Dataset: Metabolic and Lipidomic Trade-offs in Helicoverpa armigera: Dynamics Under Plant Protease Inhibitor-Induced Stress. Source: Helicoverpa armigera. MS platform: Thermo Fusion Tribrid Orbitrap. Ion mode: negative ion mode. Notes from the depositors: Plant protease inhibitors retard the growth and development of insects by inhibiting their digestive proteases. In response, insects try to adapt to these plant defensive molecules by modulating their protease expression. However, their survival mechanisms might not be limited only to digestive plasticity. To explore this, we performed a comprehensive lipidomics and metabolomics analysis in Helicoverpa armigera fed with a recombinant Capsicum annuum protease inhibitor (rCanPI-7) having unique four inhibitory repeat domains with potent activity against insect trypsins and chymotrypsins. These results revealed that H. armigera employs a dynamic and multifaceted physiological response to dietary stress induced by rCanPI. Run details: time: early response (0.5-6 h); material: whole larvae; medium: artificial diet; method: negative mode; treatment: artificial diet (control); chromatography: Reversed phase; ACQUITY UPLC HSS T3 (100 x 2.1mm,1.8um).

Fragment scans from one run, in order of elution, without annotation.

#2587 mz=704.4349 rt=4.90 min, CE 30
112.985	859
216.809	81
244.923	98
277.181	89
348.225	137
396.249	93
408.969	118
438.259	179
439.260	266
440.264	175
646.573	102
657.424	100
658.430	999

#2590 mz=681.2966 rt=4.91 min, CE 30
80.016	408
100.970	398
110.897	458
114.118	426
233.880	422
405.741	422
510.895	397
653.302	647
681.293	999

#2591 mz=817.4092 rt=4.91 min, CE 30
100.933	999
101.933	414
102.932	278
107.986	119
158.975	426
159.975	160
160.973	133
224.877	126
246.825	104
259.230	117
305.238	143
540.385	125
624.527	143

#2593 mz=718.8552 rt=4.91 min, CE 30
145.039	89
153.972	91
174.956	644
241.252	108
242.943	999
265.793	97
310.931	266

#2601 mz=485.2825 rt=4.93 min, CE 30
112.985	6
379.894	5
459.002	5
485.282	999

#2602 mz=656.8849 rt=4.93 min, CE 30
112.985	402
177.077	52
180.972	153
205.160	182
206.163	98
219.088	46
248.960	295
259.170	75
260.174	62
277.181	864
278.184	716
316.887	35
347.223	548
348.226	704
395.244	125
396.247	120
437.254	628
438.223	47
438.258	999
450.257	49

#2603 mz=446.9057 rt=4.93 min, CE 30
146.961	48
174.956	999
242.944	102

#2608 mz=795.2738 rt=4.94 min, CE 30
100.933	999
139.007	39
158.975	347

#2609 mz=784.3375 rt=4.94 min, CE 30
126.905	999
149.972	45
150.013	48
167.052	52
184.044	51
200.784	67
202.218	52
246.764	47
291.237	46
293.213	50
354.281	57
406.672	52
480.413	52
485.292	62
489.282	51
554.020	53

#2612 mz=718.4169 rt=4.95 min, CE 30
90.889	962
107.930	999
141.005	776
174.956	773
180.085	712
202.109	787
221.807	876
261.721	782

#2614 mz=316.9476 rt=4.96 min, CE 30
112.985	999

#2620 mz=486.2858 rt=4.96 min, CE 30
86.867	9
110.008	9
142.874	10
177.877	8
406.377	10
468.495	12
486.286	999

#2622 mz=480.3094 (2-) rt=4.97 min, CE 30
94.822	34
100.988	32
119.427	30
136.596	35
173.489	153
191.582	30
278.714	34
283.264	999
299.197	31
387.650	30
412.326	65
480.309	85
510.565	34
796.165	39
886.432	42

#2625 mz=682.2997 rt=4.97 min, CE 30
76.057	293
84.957	284
127.912	281
261.976	344
458.872	303
654.304	643
682.301	999

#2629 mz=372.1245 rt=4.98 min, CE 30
84.938	56
99.926	613
100.933	999
101.941	46
116.928	400
144.923	100
145.931	100
265.127	52
283.137	179
327.127	548

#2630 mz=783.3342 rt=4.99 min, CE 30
126.905	999
238.931	71
248.960	32

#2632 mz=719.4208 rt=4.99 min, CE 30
78.954	257
151.111	275
174.956	773
242.944	999
279.234	299
348.348	345
439.281	412
467.314	311

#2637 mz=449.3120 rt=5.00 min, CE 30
119.012	347
123.875	432
123.954	359
174.955	596
229.930	411
235.798	394
244.886	472
244.898	790
255.233	999
277.786	386
293.996	351
316.160	368
354.042	359
419.672	415

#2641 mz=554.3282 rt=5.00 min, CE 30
100.933	34
116.928	160
283.137	103
327.127	999
486.286	43

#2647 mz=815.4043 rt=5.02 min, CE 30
100.933	999
158.975	507

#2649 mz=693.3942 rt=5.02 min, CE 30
205.159	100
277.181	230
347.222	239
348.226	31
395.244	37
437.254	522
438.257	43
439.259	49
499.048	31
655.421	999
657.427	348

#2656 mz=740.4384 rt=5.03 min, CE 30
76.979	175
84.009	999
86.090	187
141.950	160
144.895	154
152.142	144
193.880	178
319.695	173
330.766	181
406.871	200
610.600	173

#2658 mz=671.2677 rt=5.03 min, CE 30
111.000	219
148.811	394
148.819	631
148.828	999
148.838	975
148.847	549
148.856	510
148.863	267
183.781	246
315.009	236
365.244	226
620.317	281
639.910	253

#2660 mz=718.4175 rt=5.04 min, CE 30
90.856	106
99.844	108
104.515	121
151.450	127
157.855	109
173.485	999
227.157	118
465.399	122

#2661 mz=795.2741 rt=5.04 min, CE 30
100.933	999
139.007	88
158.975	397

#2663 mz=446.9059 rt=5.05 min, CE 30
146.961	35
174.956	999
242.943	98

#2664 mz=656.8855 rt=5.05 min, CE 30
87.045	32
112.985	593
177.077	63
180.973	280
205.160	113
206.163	80
219.087	69
248.960	466
259.170	106
260.174	64
277.181	819
278.184	570
316.888	58
316.948	55
347.222	560
348.226	577
395.243	113
396.247	151
406.864	39
437.254	672
438.258	999

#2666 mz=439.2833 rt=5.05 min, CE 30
83.952	283
106.949	302
166.924	999
174.956	521
201.211	345
209.764	373
261.065	337
304.687	370
313.042	313

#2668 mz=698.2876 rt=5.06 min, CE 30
118.080	865
217.084	841
294.174	900
326.050	999
533.063	930
611.257	866

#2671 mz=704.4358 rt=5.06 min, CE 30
92.962	132
112.986	407
133.877	113
137.094	114
354.888	123
377.315	131
380.710	154
394.326	132
406.875	154
435.435	133
438.259	177
439.262	230
440.267	120
461.337	167
501.695	146
621.401	130
641.335	131
658.430	999

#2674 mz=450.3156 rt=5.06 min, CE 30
98.995	197
148.817	299
148.822	426
148.828	403
148.835	999
148.841	401
148.847	362
148.852	272
148.858	262
149.983	196
157.917	369
184.826	191
207.167	190
221.842	242
288.149	232
303.012	223

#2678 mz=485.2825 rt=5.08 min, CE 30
173.488	16
485.282	999

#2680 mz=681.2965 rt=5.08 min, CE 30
90.122	260
152.827	218
153.920	216
504.232	287
504.965	222
653.302	914
681.297	999

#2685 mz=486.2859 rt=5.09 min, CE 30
90.904	15
114.130	9
154.127	13
252.269	11
344.974	11
486.286	999

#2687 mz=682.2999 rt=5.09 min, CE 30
100.867	482
132.970	502
138.883	538
154.924	488
320.303	572
339.035	526
339.398	492
497.799	496
587.199	508
682.299	999

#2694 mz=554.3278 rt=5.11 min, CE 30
116.928	150
265.127	34
283.136	93
327.127	999
486.286	32

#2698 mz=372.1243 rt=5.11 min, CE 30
84.938	77
98.890	33
99.926	630
100.933	999
101.941	46
116.928	413
139.910	31
144.923	76
145.931	127
265.127	45
283.137	187
327.127	583

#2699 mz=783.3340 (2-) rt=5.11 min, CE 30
102.957	67
126.905	999
150.619	53
173.483	207
173.493	174
203.674	54
231.637	45
238.932	104
248.961	63
277.090	45
279.177	46
306.920	146
317.330	51
397.403	48
406.149	51
416.336	44
462.070	48
673.146	46
678.969	44
679.426	45
809.233	66
874.644	46

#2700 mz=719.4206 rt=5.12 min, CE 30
91.089	243
158.891	270
174.956	927
242.943	999
254.251	264
263.230	265
450.669	272
518.198	278
524.252	340
531.150	276
549.844	320
708.790	321

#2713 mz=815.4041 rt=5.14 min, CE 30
79.875	35
100.933	999
153.018	32
158.975	550
387.156	36
483.736	30

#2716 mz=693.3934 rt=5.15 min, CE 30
84.092	123
161.136	120
256.310	148
277.181	347
282.271	133
299.911	140
303.799	136
395.245	129
406.038	163
420.850	136
437.254	471
655.419	999
657.427	159

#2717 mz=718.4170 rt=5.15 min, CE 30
86.892	714
135.886	671
174.956	836
207.862	725
242.944	725
249.254	682
290.709	654
298.318	680
324.043	694
325.310	719
333.225	739
345.377	686
409.124	999
519.441	699

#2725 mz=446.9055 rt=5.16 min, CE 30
146.961	36
174.956	999
242.943	84

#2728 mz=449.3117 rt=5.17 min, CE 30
162.991	863
174.956	999
176.960	766
190.857	804
244.898	900
261.299	624
357.407	654
427.814	685

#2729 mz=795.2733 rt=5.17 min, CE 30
93.118	40
100.933	999
127.065	52
158.975	331
166.893	41
248.257	39
261.246	45
344.045	45
351.818	40
368.366	46
522.818	47

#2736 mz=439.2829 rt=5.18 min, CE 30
116.153	446
120.117	464
123.094	416
145.051	459
166.924	999
174.956	691
197.208	439
230.232	405
347.792	474

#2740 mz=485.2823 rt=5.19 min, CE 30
90.048	5
112.985	6
128.073	5
226.087	5
227.137	5
470.257	6
485.282	999

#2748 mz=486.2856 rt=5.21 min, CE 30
102.860	15
203.173	19
238.159	17
248.280	19
251.846	18
267.905	20
342.756	17
394.422	19
486.286	999

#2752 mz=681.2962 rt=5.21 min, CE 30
137.891	838
393.773	826
542.505	999
637.009	889

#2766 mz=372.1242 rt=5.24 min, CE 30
84.938	91
88.905	36
99.054	36
99.926	686
100.933	999
108.972	42
109.109	40
116.928	318
132.888	39
144.923	132
145.930	114
172.168	41
173.851	42
178.980	40
233.287	42
283.137	174
283.244	47
317.191	45
327.126	417

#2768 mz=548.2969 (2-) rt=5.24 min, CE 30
104.463	39
131.123	38
156.459	35
173.491	103
196.038	73
283.264	999
409.186	49
409.217	49
415.467	40
480.309	899
509.260	42
606.924	42
814.472	42
860.221	46
1021.282	48
1037.943	43

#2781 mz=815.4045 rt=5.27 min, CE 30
100.933	999
158.975	736
177.200	204
179.903	173
186.151	196
428.885	210
478.035	206
519.894	215
542.778	248

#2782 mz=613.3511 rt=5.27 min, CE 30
87.020	910
90.984	999
159.052	872
341.370	866
349.682	774
483.565	880

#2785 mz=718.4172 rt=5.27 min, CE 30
151.886	769
204.782	836
251.945	783
329.323	831
356.882	919
361.705	999
617.325	953
699.157	925

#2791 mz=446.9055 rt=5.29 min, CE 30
146.961	62
173.491	53
174.956	999
242.943	111

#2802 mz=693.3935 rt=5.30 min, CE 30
117.117	221
130.086	237
148.811	364
148.817	354
148.823	677
148.829	581
148.836	999
148.841	483
148.847	470
148.853	463
392.004	242
396.047	267
416.428	233
427.235	252
427.354	251
505.022	314
655.424	422

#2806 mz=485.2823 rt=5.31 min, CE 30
112.985	13
136.979	8
245.149	9
258.738	8
384.203	8
485.282	999

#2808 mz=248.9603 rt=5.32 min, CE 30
112.985	999

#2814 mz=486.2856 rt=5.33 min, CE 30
136.010	29
154.838	25
301.367	29
406.663	30
486.286	999

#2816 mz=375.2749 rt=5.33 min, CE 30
78.959	88
94.929	35
96.969	53
100.051	41
102.957	999
112.985	179
130.851	40
170.944	81
261.229	40
301.252	44

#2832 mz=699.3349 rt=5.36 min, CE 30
100.933	999
101.982	40
115.958	39
123.952	37
148.191	45
148.921	40
158.975	477
180.119	46
239.981	43
293.871	43
457.397	59
575.160	43

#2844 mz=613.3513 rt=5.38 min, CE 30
98.899	895
150.084	883
249.965	935
291.953	985
343.407	903
347.762	999
354.981	902
388.954	898

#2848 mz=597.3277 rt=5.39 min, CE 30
94.973	345
104.953	647
151.040	607
380.120	361
485.281	999
533.969	429
